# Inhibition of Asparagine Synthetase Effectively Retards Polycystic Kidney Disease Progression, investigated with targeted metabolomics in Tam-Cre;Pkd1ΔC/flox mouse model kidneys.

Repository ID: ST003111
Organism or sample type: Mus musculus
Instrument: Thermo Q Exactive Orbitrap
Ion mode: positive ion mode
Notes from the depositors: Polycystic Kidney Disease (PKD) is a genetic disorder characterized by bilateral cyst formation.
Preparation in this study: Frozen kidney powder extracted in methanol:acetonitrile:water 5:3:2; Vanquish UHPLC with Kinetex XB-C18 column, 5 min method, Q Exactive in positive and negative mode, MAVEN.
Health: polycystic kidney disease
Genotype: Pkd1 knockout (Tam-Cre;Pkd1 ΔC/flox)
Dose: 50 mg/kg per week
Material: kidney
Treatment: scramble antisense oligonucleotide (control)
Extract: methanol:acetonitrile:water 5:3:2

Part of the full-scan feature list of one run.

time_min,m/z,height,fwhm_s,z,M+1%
2.06,779.578,7.9e4,12,-,-
2.06,405.285,4.5e5,1,1,28
2.06,258.279,3.7e5,1,-,-
2.06,330.675,2.5e5,4,-,-
2.06,224.128,2.4e5,1,-,-
2.06,818.598,2.1e5,12,-,-
2.06,753.563,1.5e5,10,-,-
2.06,786.655,1.3e5,6,-,-
2.06,199.169,1.1e5,3,-,-
2.06,357.301,1.1e5,5,-,-
2.06,342.780,8.7e4,8,-,-
2.06,790.623,8.4e4,5,-,-
2.06,662.440,7.8e4,3,-,-
2.06,389.727,7.2e4,3,-,-
2.06,821.589,6.5e4,2,-,-
2.06,187.126,6.4e4,7,-,-
2.07,310.162,8.1e5,3,2,27
2.07,716.523,3.4e5,16,-,-
2.07,490.353,2.8e5,1,-,-
2.07,745.558,1.7e5,14,-,-
2.07,338.177,1.3e5,2,-,-
2.07,199.181,1.2e5,16,-,-
2.07,652.418,9.1e4,1,-,-
2.07,527.296,8.2e4,2,-,-
2.07,718.538,7.8e4,2,-,-
2.07,811.669,4.0e5,14,1,57
2.07,497.363,1.5e5,2,-,-
2.07,320.168,1.4e5,2,-,-
2.07,331.676,1.4e5,3,2,53
2.07,814.631,1.2e5,7,-,-
2.07,155.107,1.2e5,2,-,-
2.07,763.598,9.8e4,6,-,-
2.07,673.425,8.7e4,2,-,-
2.07,546.353,1.3e6,3,1,32
2.07,523.300,8.2e5,1,2,44
2.07,214.253,8.1e5,1,-,-
2.07,316.660,6.9e5,2,2,27
2.07,742.539,4.5e5,15,-,-
2.07,297.146,4.0e5,2,2,33
2.07,306.152,3.7e5,2,2,36
2.07,124.086,3.7e5,2,-,-
2.07,537.315,3.7e5,2,2,79
2.07,130.533,3.4e5,21,-,-
2.07,676.419,2.8e5,2,1,43
2.07,211.133,2.8e5,2,-,-
2.07,275.633,2.2e5,2,-,-
2.07,136.022,2.0e5,2,-,-
2.07,745.594,1.9e5,5,-,-
2.07,295.149,1.9e5,1,-,-
2.07,318.658,1.6e5,2,-,-
2.07,131.094,1.6e5,3,-,-
2.07,718.575,1.6e5,10,-,-
2.07,149.023,1.5e5,1,-,-
2.07,290.284,1.5e5,1,-,-
2.07,307.150,1.4e5,2,-,-
2.07,534.295,1.4e5,2,-,-
2.07,770.602,1.3e5,7,-,-
2.07,124.337,1.0e5,2,-,-
2.07,703.510,8.0e4,2,-,-
2.07,312.160,7.8e4,3,-,-
2.07,809.653,7.6e4,9,-,-
2.07,316.161,7.2e4,1,-,-
2.08,282.279,1.1e6,1,1,20
2.08,270.316,4.0e5,1,-,-
2.08,317.660,3.7e5,2,2,32
2.08,837.620,1.7e5,7,-,-
2.08,478.328,1.5e5,3,-,-
2.08,732.610,1.5e5,4,-,-
2.08,770.966,7.0e4,1,-,-
2.08,839.636,6.2e4,4,-,-
2.08,562.327,6.1e4,2,-,-
2.08,466.352,2.5e5,1,-,-
2.08,707.542,1.8e5,10,-,-
2.08,87.092,1.6e5,3,-,-
2.08,540.366,1.4e5,2,-,-
2.08,478.331,1.3e5,3,1,51
2.08,572.371,1.3e5,1,-,-
2.08,87.081,9.3e4,1,-,-
2.09,69.070,9.4e5,1,-,-
2.09,143.143,3.2e5,1,-,-
2.09,720.591,2.8e5,10,-,-
2.09,785.653,2.8e5,12,-,-
2.09,180.138,2.8e5,4,-,-
2.09,720.573,1.3e5,7,-,-
2.09,500.379,1.3e5,2,-,-
2.09,726.535,1.1e5,9,-,-
2.09,378.241,7.5e4,2,-,-
2.09,250.178,3.1e5,2,-,-
2.09,332.261,1.4e5,1,-,-
2.09,796.617,1.2e5,8,-,-
2.09,161.154,1.1e5,1,-,-
2.09,415.261,1.0e5,5,-,-
2.09,420.764,9.3e4,8,-,-
2.09,505.335,9.3e4,2,-,-
2.09,355.278,6.6e4,7,-,-
2.09,332.673,6.2e4,2,-,-
2.10,124.087,1.5e6,2,-,-
2.10,110.071,1.1e6,1,-,-
2.10,101.071,6.7e5,1,-,-
2.10,115.050,5.0e5,3,-,-
2.10,99.055,4.1e5,1,-,-
2.10,74.060,3.9e5,4,-,-
2.10,76.039,3.8e5,3,-,-
2.10,352.793,2.9e5,9,2,25
2.10,103.087,2.4e5,2,-,-
2.10,128.118,2.1e5,3,-,-
2.10,87.055,1.9e5,5,-,-
2.10,117.066,1.5e5,2,-,-
2.10,211.169,1.5e5,3,-,-
2.10,754.538,1.5e5,9,-,-
2.10,95.061,1.4e5,2,-,-
2.10,184.073,1.4e5,5,-,-
2.10,193.159,1.2e5,2,-,-
2.10,284.295,1.2e5,1,-,-
2.10,260.222,1.2e5,1,-,-
2.10,175.148,9.9e4,1,-,-
2.10,115.112,9.1e4,1,-,-
2.10,464.314,7.8e4,1,-,-
2.10,264.269,7.3e4,1,-,-
2.10,240.269,8.3e5,2,1,17
2.10,732.554,8.2e5,15,1,45
2.10,757.557,6.4e5,14,-,-
2.10,788.616,5.8e5,14,-,-
2.10,746.607,5.0e5,13,-,-
2.10,191.164,4.9e5,2,-,-
2.10,762.591,4.1e5,15,-,-
2.10,725.531,4.1e5,14,-,-
2.10,582.377,4.0e5,2,-,-
2.10,744.590,3.7e5,11,-,-
2.10,719.570,3.2e5,10,-,-
2.10,751.547,3.1e5,15,-,-
2.10,255.159,2.8e5,1,-,-
2.10,743.543,2.6e5,15,-,-
2.10,302.284,1.9e5,2,-,-
2.10,759.638,1.9e5,9,-,-
2.10,267.123,1.7e5,1,-,-
2.10,84.510,1.6e5,8,-,-
2.10,87.401,1.4e5,14,-,-
2.10,779.542,1.3e5,8,-,-
2.10,737.579,1.2e5,12,-,-
2.10,731.542,1.1e5,9,-,-
2.10,338.261,1.1e5,3,-,-
2.10,721.594,1.0e5,6,-,-
2.10,162.076,8.2e4,14,-,-
2.10,152.995,8.0e4,2,-,-
2.10,289.139,7.6e4,2,-,-
2.10,351.283,7.6e4,2,-,-
2.10,84.621,7.3e4,13,-,-
2.10,574.278,7.1e4,2,-,-
2.10,371.316,6.0e4,8,-,-
2.11,272.258,1.3e6,1,1,17
2.11,404.207,9.0e5,1,1,24
2.11,223.064,7.9e5,1,-,-
2.11,409.162,3.7e5,1,-,-
2.11,432.238,2.3e5,2,-,-
2.11,76.075,1.9e5,1,-,-
2.11,794.569,1.1e5,14,-,-
2.11,340.357,9.7e4,3,-,-
2.11,814.575,8.6e4,8,-,-
2.11,165.991,7.6e4,2,-,-
2.11,430.222,1.7e5,1,-,-
2.11,135.081,1.4e5,2,-,-
2.11,506.360,1.3e5,3,-,-
2.11,109.065,1.2e5,2,-,-
2.11,136.087,8.4e4,2,-,-
2.11,422.732,7.0e4,5,-,-
2.11,91.054,7.1e5,1,-,-
2.11,328.137,5.4e5,2,1,22
2.11,76.075,5.0e5,1,-,-
2.11,302.305,4.2e5,2,1,22
2.11,91.055,2.6e5,1,-,-
2.11,212.237,1.9e5,1,-,-
2.11,112.520,1.8e5,2,-,-
2.11,151.112,1.8e5,2,-,-
2.11,254.175,1.7e5,2,-,-
2.11,282.152,1.5e5,2,-,-
2.11,856.579,1.5e5,7,-,-
2.11,777.563,1.4e5,9,-,-
2.11,195.174,1.4e5,1,-,-
2.11,153.127,1.4e5,2,-,-
2.11,76.326,1.2e5,1,-,-
2.11,358.277,1.2e5,1,-,-
2.11,86.079,1.1e5,4,-,-
2.11,702.471,8.9e4,2,-,-
2.11,552.403,7.6e4,2,-,-
2.12,787.604,1.4e6,15,-,-
2.12,790.539,1.3e6,15,1,49
2.12,756.554,1.3e6,14,-,-
2.12,202.078,9.7e5,97,-,-
2.12,580.361,9.0e5,3,1,29
2.12,768.590,8.4e5,14,1,51
2.12,353.230,7.9e5,1,1,21
2.12,295.227,7.7e5,1,-,-
2.12,794.606,7.2e5,13,1,52
2.12,622.408,6.6e5,3,1,43
2.12,86.953,6.5e5,9,-,-
2.12,854.570,6.2e5,8,-,-
2.12,790.574,6.1e5,20,-,-
2.12,313.238,5.1e5,1,-,-
2.12,303.174,4.4e5,2,-,-
